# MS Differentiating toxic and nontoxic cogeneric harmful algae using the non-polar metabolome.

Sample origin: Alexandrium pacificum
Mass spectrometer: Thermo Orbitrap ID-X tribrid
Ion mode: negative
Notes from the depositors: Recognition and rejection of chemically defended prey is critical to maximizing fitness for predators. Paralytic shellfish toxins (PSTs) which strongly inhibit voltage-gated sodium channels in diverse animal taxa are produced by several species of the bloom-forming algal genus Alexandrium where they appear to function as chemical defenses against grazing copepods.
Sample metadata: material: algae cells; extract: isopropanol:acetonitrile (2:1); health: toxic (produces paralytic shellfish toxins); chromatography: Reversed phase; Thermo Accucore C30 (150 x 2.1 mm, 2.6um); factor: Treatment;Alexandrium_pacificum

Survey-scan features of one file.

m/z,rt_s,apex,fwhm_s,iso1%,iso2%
724.483,240,1.5e5,5,-,-
1105.914,240,1.5e5,4,-,-
807.793,240,1.5e5,4,-,-
218.989,240,1.1e5,7,-,-
1173.714,241,2.8e5,4,80,39
293.176,241,2.4e5,5,-,-
159.975,241,2.2e5,4,-,-
537.426,241,1.8e5,4,46,-
681.473,241,1.7e5,3,-,-
1318.316,241,1.2e5,3,-,-
1079.898,241,1.1e5,3,50,-
648.453,241,4.8e5,4,-,-
912.582,241,3.6e5,3,42,21
700.492,241,2.4e5,4,-,-
637.577,241,2.0e5,6,51,-
669.496,241,1.8e5,3,-,-
784.475,241,1.7e5,3,-,-
705.542,242,4.3e5,3,42,-
699.465,242,3.7e5,4,53,-
607.567,242,3.1e5,7,48,-
1079.955,242,2.4e5,4,72,-
733.503,242,2.3e5,4,-,-
889.577,242,1.9e5,3,-,-
651.593,242,1.5e5,11,-,-
716.503,242,1.4e5,6,-,-
1003.583,242,1.3e5,3,-,-
605.442,242,1.2e5,4,-,-
680.530,242,1.2e5,8,-,-
1025.254,242,3.3e5,3,72,63
621.582,242,2.5e5,7,40,-
859.667,242,1.0e5,14,-,-
1685.116,243,1.7e5,4,-,-
551.542,243,1.3e5,8,-,-
1451.016,243,2.4e5,3,95,45
1616.111,243,1.3e5,3,89,-
1030.523,244,2.9e5,4,63,-
862.505,245,5.9e5,6,23,-
797.516,245,5.0e5,4,23,-
1593.111,245,3.8e5,5,104,66
1610.019,245,2.0e5,4,96,53
561.419,245,1.3e5,5,-,-
798.573,245,2.4e5,6,-,-
619.567,246,2.9e5,8,48,-
653.500,246,2.6e5,7,-,-
1015.530,246,2.2e5,3,64,-
675.484,246,1.9e5,6,46,-
1155.930,246,1.6e5,4,89,-
925.621,246,1.4e5,5,49,-
521.459,246,1.2e5,6,-,-
815.496,246,1.0e5,5,-,-
956.511,246,3.1e5,3,-,-
955.508,246,2.8e5,4,-,-
649.484,246,1.6e5,4,55,-
1592.047,246,1.3e5,3,-,-
740.547,246,1.1e5,3,52,-
701.500,247,6.5e5,4,40,12
197.808,247,6.5e5,6,-,-
199.805,247,3.5e5,6,-,-
586.483,247,3.3e5,2,-,-
1531.086,247,1.5e5,3,94,70
661.469,247,1.4e5,3,-,-
929.490,247,1.3e5,4,43,-
995.632,247,1.1e5,3,-,-
714.532,247,6.8e5,4,45,9
195.811,247,5.3e5,7,-,-
495.454,247,5.1e5,4,38,-
1417.982,247,3.3e5,4,107,65
725.548,247,2.3e5,4,42,-
551.470,247,2.2e5,4,-,-
971.503,247,1.3e5,5,-,-
707.489,247,1.2e5,3,-,-
723.662,247,1.1e5,6,-,-
721.461,248,2.4e5,4,49,54
760.522,248,2.2e5,6,-,-
751.496,248,1.9e5,4,-,-
516.428,248,1.9e5,4,-,-
172.830,248,1.7e5,4,-,-
586.484,248,6.8e5,3,46,13
1571.056,248,3.2e5,4,93,78
1034.526,248,2.3e5,4,53,53
817.657,248,1.5e5,5,-,-
173.436,248,1.1e5,9,-,-
702.531,249,2.7e5,5,-,-
170.833,249,2.4e5,4,-,-
168.836,249,1.6e5,4,-,-
599.433,249,1.1e5,5,-,-
622.460,250,3.7e5,4,39,32
1597.071,250,2.3e5,3,89,53
1600.078,250,2.2e5,3,90,59
776.532,250,2.1e5,3,49,-
999.535,250,1.8e5,4,74,-
890.525,250,5.0e5,5,65,15
858.610,250,4.1e5,5,53,-
812.509,250,3.3e5,4,43,32
762.508,250,2.7e5,6,56,-
746.467,250,2.4e5,3,34,-
887.517,250,2.2e5,6,53,-
845.467,250,1.8e5,4,63,-
760.483,250,1.0e5,3,-,-
788.524,251,4.8e5,4,47,-
700.481,251,2.3e5,6,-,-
936.515,251,2.2e5,4,57,-
703.535,251,1.3e5,6,-,-
810.530,251,1.3e5,6,-,-
932.647,252,5.5e5,4,64,19
760.522,252,1.6e5,3,-,-
583.414,252,1.3e5,2,-,-
714.493,252,1.1e5,5,-,-
574.483,252,4.2e5,2,-,-
662.476,252,3.7e5,4,35,-
870.593,252,3.1e5,4,54,20
838.569,252,1.6e5,4,49,-
816.576,253,6.3e5,5,48,14
847.558,253,3.4e5,5,50,-
575.486,253,3.1e5,2,-,-
758.519,253,2.7e5,4,-,-
804.509,253,2.5e5,4,56,-
699.461,253,2.2e5,6,-,-
849.585,253,2.0e5,4,49,-
878.562,253,1.5e5,4,52,-
673.449,253,1.3e5,4,41,-
734.467,253,6.8e5,4,40,8
637.480,253,1.3e5,6,48,-
724.573,253,1.3e5,4,-,-
680.502,253,1.2e5,3,-,-
727.516,254,2.7e5,6,51,67
700.484,254,2.5e5,3,-,-
767.532,254,2.4e5,5,41,-
771.518,254,2.1e5,6,53,-
657.474,254,2.0e5,4,-,-
649.468,254,1.5e5,4,49,-
425.400,254,1.2e5,9,-,-
667.527,254,1.0e5,4,-,-
646.486,254,1.0e5,3,-,-
779.604,255,2.9e5,4,58,-
495.443,255,1.9e5,7,-,-
748.513,255,1.2e5,4,60,-
527.412,255,7.0e5,6,30,-
945.577,255,4.5e5,4,52,-
674.468,255,3.5e5,6,-,-
917.544,255,2.1e5,4,71,-
992.540,255,2.0e5,4,68,-
815.641,255,1.8e5,6,-,-
248.961,255,1.3e5,4,-,-
828.621,255,1.3e5,4,64,-
527.463,255,1.2e5,5,-,-
697.460,256,6.6e5,4,47,-
760.513,256,6.4e5,5,42,11
821.467,256,5.4e5,4,69,22
787.514,256,4.8e5,4,-,-
495.454,256,3.0e5,5,40,-
1397.974,256,2.2e5,5,98,58
701.500,256,2.1e5,11,-,-
465.432,256,1.6e5,5,-,-
1293.950,256,1.3e5,3,-,-
496.446,256,1.1e5,3,-,-
563.540,256,6.6e5,4,47,8
911.520,256,2.8e5,3,54,-
633.582,256,2.3e5,4,-,-
693.542,256,2.1e5,4,46,-
758.579,256,2.1e5,7,-,-
631.458,256,1.9e5,4,-,-
819.484,256,1.8e5,5,66,-
789.511,256,1.5e5,3,43,-
971.662,256,1.4e5,4,53,-
780.519,256,1.3e5,3,-,-
814.533,256,1.1e5,2,-,-
341.145,256,1.1e5,19,-,-
901.620,256,1.0e5,4,-,-
345.104,257,2.1e5,19,-,-
1065.635,257,1.9e5,4,75,-
535.474,257,1.7e5,7,-,-
745.526,257,1.7e5,6,64,-
717.540,257,1.7e5,8,-,-
1057.576,257,1.6e5,4,77,-
1251.943,257,1.5e5,3,100,-
1321.942,257,1.3e5,5,-,-
505.011,257,1.2e5,3,-,-
949.620,257,1.2e5,7,86,-
756.480,257,1.1e5,4,-,-
1121.334,257,2.6e5,3,57,-
760.522,257,2.0e5,5,-,-
565.556,257,1.9e5,4,41,-
1287.733,257,1.5e5,4,80,-
777.589,258,2.1e5,7,52,-
806.543,258,1.1e5,4,-,-
1333.000,258,3.6e5,3,97,52
1423.053,258,3.3e5,3,97,41
467.448,258,1.7e5,12,-,-
1480.074,258,1.4e5,2,83,41
830.592,259,3.6e5,6,59,18
927.636,259,2.7e5,6,41,-
770.434,259,2.6e5,3,52,-
1623.159,259,1.5e5,3,121,68
636.476,259,1.2e5,4,-,-
519.027,259,1.1e5,8,-,-
300.992,259,1.1e5,18,-,-
1321.070,259,1.0e5,4,84,-
195.811,260,3.2e5,4,-,-
1272.017,260,2.9e5,3,89,-
